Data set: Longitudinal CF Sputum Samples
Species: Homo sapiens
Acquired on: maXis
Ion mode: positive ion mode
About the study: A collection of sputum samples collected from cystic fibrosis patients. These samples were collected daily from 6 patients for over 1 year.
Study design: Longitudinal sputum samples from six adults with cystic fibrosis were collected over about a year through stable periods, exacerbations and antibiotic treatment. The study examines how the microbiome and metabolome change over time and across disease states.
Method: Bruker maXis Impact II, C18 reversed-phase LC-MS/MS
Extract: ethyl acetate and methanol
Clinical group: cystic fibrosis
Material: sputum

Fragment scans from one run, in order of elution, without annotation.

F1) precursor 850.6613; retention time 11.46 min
strong (>30%): 184.0743
medium (5-30%): 371.0998 355.0731 780.5556 782.5668 723.4963 789.5897 781.5548 356.0718 299.0584 848.6364 266.9931 783.5792 850.6666

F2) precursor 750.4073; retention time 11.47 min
strong (>30%): 709.3815 184.0736 711.3796 710.3836
medium (5-30%): 712.3809 361.2714 185.0782 748.5272
weak (<5%): 605.5516 549.4918 748.6094 389.3027 606.5532 164.0080

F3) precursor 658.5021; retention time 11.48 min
strong (>30%): 658.5020 546.3768
medium (5-30%): 547.3707 656.4752 434.2377
weak (<5%): 209.0821 93.0690 227.1006 225.0707 193.1445 435.2899 544.3799 265.1194 401.3020

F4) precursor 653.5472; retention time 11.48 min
strong (>30%): 264.1242
medium (5-30%): 282.1395 192.1396 190.1207 262.1062 265.1277 184.0702 544.3721 283.1393 236.1325 254.1359 153.0931 193.1179 218.1234

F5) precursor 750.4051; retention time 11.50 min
strong (>30%): 709.3800 711.3776 710.3823 184.0729
medium (5-30%): 712.3828 361.2721
weak (<5%): 688.5132 164.0082 713.3774 748.5304 185.0776 120.9645 606.5568 146.9834

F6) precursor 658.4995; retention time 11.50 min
strong (>30%): 658.5029
medium (5-30%): 546.3770 547.3778 264.1204
weak (<5%): 656.6345 544.3560 434.2529 227.0938 655.5038 656.4864 432.2308 384.2789 240.2012 281.1643

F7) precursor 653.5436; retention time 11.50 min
strong (>30%): 264.1206 282.1341 192.1380
medium (5-30%): 265.1296 168.1026 227.1994 236.1290 218.1145 280.1149 190.1257 326.2755 393.2734 653.5461 283.2716

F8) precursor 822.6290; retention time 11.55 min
strong (>30%): 184.0732
medium (5-30%): 820.6177 756.5477 761.5506 345.2188 146.9822 407.2195 763.4629 764.5670 762.5291 818.5807 822.6326 615.5714 754.5234

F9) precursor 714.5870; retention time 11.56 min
strong (>30%): 184.0744
medium (5-30%): 534.5228 264.2657 282.2737 97.0274 151.1510 153.0907 480.3401 181.1311 247.2496 265.2626 535.5405 146.9808 430.3214

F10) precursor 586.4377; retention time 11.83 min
strong (>30%): 474.3136 418.2487 475.3133
medium (5-30%): 530.3803 531.3785 586.4451 476.3281 419.2558
weak (<5%): 362.1817 255.1277 420.2484 250.0607 237.1035 147.1198

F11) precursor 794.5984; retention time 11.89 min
strong (>30%): 184.0729
medium (5-30%): 735.5267 794.5971 146.9808 792.5785 736.5324 733.5131 185.0748 589.5549
weak (<5%): 780.5446 86.0958 526.3292 737.5469 124.9977

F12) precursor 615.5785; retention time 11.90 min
strong (>30%): 615.5785
medium (5-30%): 613.4316 546.4767 169.0860 497.3510 184.0711 287.1011 389.3363 483.2695

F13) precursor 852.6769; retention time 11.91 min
strong (>30%): 184.0732
medium (5-30%): 782.5567 783.5671 852.6669 850.6628 164.9912 724.5466 781.5484 780.5353
weak (<5%): 367.1249 785.5945 381.3229 157.0731 850.5598

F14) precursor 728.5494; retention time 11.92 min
strong (>30%): 184.0728 339.2882 337.2735
medium (5-30%): 146.9809 392.2947 545.4517 668.4935 542.4860 669.4445 589.5530 185.0748 307.2918 544.5031 671.4646

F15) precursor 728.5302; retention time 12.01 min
strong (>30%): 184.0739
medium (5-30%): 339.2868 337.2723 392.2896 146.9795 668.4998 666.4843 544.5028 667.4821 542.4881 669.4787 265.2542 523.4711 545.4493

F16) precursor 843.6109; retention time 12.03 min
strong (>30%): 843.6089 184.0744
medium (5-30%): 841.5829 780.5505 146.9826 785.5473 783.5785 761.6010 787.5843 657.5261 682.6340 774.5283 663.5470 492.3525

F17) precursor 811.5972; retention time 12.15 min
strong (>30%): 184.0726
medium (5-30%): 146.9805 809.5790 808.5717 625.5155 749.5071 751.5234 755.4917 603.5232 626.5179 811.6085 467.2506 627.5361
weak (<5%): 124.9998

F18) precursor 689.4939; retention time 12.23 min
strong (>30%): 689.4988
medium (5-30%): 578.3783 577.3743 309.2808 579.3738 315.2919 267.2331 184.0725 353.1227 180.0613 686.5470 335.1865 465.2566 286.0042

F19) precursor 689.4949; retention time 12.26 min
strong (>30%): 689.4961
medium (5-30%): 577.3657 318.2063 686.5749 184.0700 466.2806 181.0825 327.1657
weak (<5%): 317.2070 149.0645 443.2519 465.2460 545.4687 296.1053

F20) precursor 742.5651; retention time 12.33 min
strong (>30%): 184.0733
medium (5-30%): 739.4841 740.4883 683.4971 740.5516 603.5232 684.4963 742.5710
weak (<5%): 127.1482 605.5490 86.0944 606.5361 601.5368 681.4882

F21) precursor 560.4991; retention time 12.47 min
strong (>30%): 560.4941
weak (<5%): 223.0995 258.1023 463.3944 133.0863 253.1090 124.0902 255.1120 410.1611 448.2551 313.1347

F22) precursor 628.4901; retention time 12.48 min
strong (>30%): 560.4984 561.5066
medium (5-30%): 562.4948 264.2663 333.1737 266.2789 334.1761 265.2034 393.2215 501.2790 265.2828 355.2009 290.2201 411.4013

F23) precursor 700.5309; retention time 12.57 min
strong (>30%): 184.0734
medium (5-30%): 339.2970 337.2738 365.2636 562.4985 560.4934 492.4876
weak (<5%): 502.3254 519.3538 579.0562 247.2531 341.0539 364.2589 220.1287

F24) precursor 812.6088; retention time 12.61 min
strong (>30%): 184.0732
medium (5-30%): 810.6033 185.0771 605.5443 146.9832 808.5735 812.6171
weak (<5%): 809.5813 750.4947 751.5293 749.5278 755.4900 111.1186 625.5131

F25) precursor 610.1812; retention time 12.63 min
strong (>30%): 355.0685 299.0587 239.0917 167.0547
medium (5-30%): 356.0793 415.0339 285.0103 221.0827 266.9963 287.0069 240.0945 300.0603 168.0518 241.0871

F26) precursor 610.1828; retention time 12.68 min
strong (>30%): 355.0692 239.0945 285.0097 299.0620 357.0701
medium (5-30%): 167.0540 356.0745 221.0855 419.9946 281.0493 225.0435 286.0104 301.0574 300.0614

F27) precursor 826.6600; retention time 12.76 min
strong (>30%): 184.0726
medium (5-30%): 756.5460 826.6558 757.5498 185.0761 146.9998 824.6572 758.5535 769.4796 697.4797 698.4899 86.0957 632.6085 645.4821

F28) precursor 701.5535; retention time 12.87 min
strong (>30%): 184.0725
medium (5-30%): 337.2688 286.1441 350.1580 462.2861 322.1651 339.2898 434.2881 592.4056 281.2495 185.0733 304.1574 86.0979 253.0712

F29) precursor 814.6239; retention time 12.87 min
strong (>30%): 184.0726
medium (5-30%): 146.9808 185.0726 264.2670 757.5115 812.6055 811.5986
weak (<5%): 265.2697 810.6145 759.5439 814.6345 755.4975 633.5385 630.6230

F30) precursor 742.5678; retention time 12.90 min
strong (>30%): 184.0736
medium (5-30%): 603.5381 604.5314 683.5084 681.4705 742.5675 135.1146 146.9824 599.4994
weak (<5%): 685.5170 605.5374 684.4828 740.5941 535.4976

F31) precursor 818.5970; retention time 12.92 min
strong (>30%): 184.0737 818.5986
medium (5-30%): 816.5796 759.5215 758.5100 760.5197 634.5179 146.9820 761.5579 186.0887 637.5742 613.5518 635.4934 815.6210

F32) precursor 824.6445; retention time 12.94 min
strong (>30%): 184.0736
medium (5-30%): 185.0750 756.5490 822.6163 146.9822 824.6483 822.5497
weak (<5%): 763.5601 763.6149 165.0046 269.2476 821.5285 697.4639 757.5578

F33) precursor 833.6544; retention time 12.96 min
strong (>30%): 184.0717 833.6667 773.5015 146.9823
medium (5-30%): 774.5478 775.5106 766.5641 649.5303 777.5748 774.5148 651.5369 652.6124 649.5059 164.9948

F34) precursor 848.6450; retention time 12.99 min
strong (>30%): 184.0731 146.9814 780.5547 721.4662
medium (5-30%): 782.5691 848.6498 846.6186 781.5756 787.5499 207.1508 846.6689 791.5818 788.5547 845.6080

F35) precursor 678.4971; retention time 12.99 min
strong (>30%): 184.0721
medium (5-30%): 607.3916 185.0729 551.3257 663.4446 495.2611 608.3842 561.4763 314.9966 137.1333 439.2096 341.3091 496.2618
weak (<5%): 305.1628

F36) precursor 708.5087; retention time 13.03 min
strong (>30%): 184.0731 607.3904 551.3258
medium (5-30%): 495.2618 663.4542 608.3939 185.0768 552.3310 664.4492 496.2648 706.5289 609.3941
weak (<5%): 665.4544 124.9972

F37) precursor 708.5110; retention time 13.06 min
strong (>30%): 184.0720 551.3273 607.3881 663.4528
medium (5-30%): 495.2653 608.3912 664.4590 552.3292 496.2619 185.0817 497.2702 665.4631
weak (<5%): 439.2092 553.3288

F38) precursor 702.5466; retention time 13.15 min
strong (>30%): 184.0734
medium (5-30%): 339.2900 337.2723 185.0770
weak (<5%): 364.2587 338.2798 279.2639 340.2934

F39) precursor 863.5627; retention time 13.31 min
strong (>30%): 603.5331 184.0716 604.5351
medium (5-30%): 605.5507 606.5546 283.0170 591.2646 263.2367 265.2615 601.5112 578.5331 666.4680 602.5304 803.5504

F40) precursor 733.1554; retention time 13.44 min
strong (>30%): 184.0729 733.1584 339.2889
medium (5-30%): 340.2899 392.2931 590.5535 589.5457 591.5621 185.0767 731.5966 728.8998
weak (<5%): 338.2747 730.5776 551.5065

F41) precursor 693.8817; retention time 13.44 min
strong (>30%): 693.8832
medium (5-30%): 629.3469 688.5295 466.2823 120.0786 129.1025 691.1484 466.7721 690.5526 589.9134 690.3643 618.0845 203.0639 676.9559

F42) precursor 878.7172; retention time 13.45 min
strong (>30%): 878.7183 603.5366 605.5440
medium (5-30%): 604.5305 628.5380 606.5526 808.3926 756.7422 808.9454 833.7045 627.5364 876.7928 282.1489 703.8911

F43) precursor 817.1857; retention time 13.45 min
strong (>30%): 184.0733 629.5455
medium (5-30%): 631.5648 813.6865 814.6920 632.5718 630.5598 817.1776 628.5402 185.0730 813.1923 605.5457 606.5534 603.5289

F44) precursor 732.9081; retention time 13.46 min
strong (>30%): 184.0722 732.9069 339.2878
medium (5-30%): 392.2891 590.5569 338.2752 589.5439 728.3984 340.2933 337.2782 728.9022 605.5541 728.6447
weak (<5%): 730.5690

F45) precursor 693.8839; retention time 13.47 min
strong (>30%): 693.8801
medium (5-30%): 691.5295 159.0924 691.3753 136.0748 582.1133 587.3388 619.7057 249.1256 341.1152 132.1059 691.1292 175.1201 650.3743

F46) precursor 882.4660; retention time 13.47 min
strong (>30%): 882.4703 878.7101 627.5285 878.4633 605.5442 878.9704 603.5270 629.5529 878.2108
medium (5-30%): 879.2106 879.6983 606.5429 185.1619 880.6313

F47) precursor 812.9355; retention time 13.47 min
strong (>30%): 184.0726
medium (5-30%): 627.5370 629.5461 630.5601 605.5496 631.5650 628.5424 185.0787 810.6057 366.1389 217.1338
weak (<5%): 669.6151 748.8947 777.9106

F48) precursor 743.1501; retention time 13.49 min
strong (>30%): 605.5490
medium (5-30%): 603.5359 733.1625 184.0735 606.5497 732.8967 731.3780 129.1038 724.1379 720.0460 604.5744 728.6516 131.0802 741.3967

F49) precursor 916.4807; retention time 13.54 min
strong (>30%): 97.0271 606.5532 605.5468 905.3001 603.5225 676.4703 554.7580 862.1091 656.5660 857.5013 878.7354 222.9667 799.4848 913.0565

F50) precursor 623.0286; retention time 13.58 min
strong (>30%): 623.0266 540.0048
medium (5-30%): 475.9887 558.0186 477.9941 110.0728 187.1442 402.9754 455.9856 119.0516 330.9732 541.0099 222.9395 390.0247
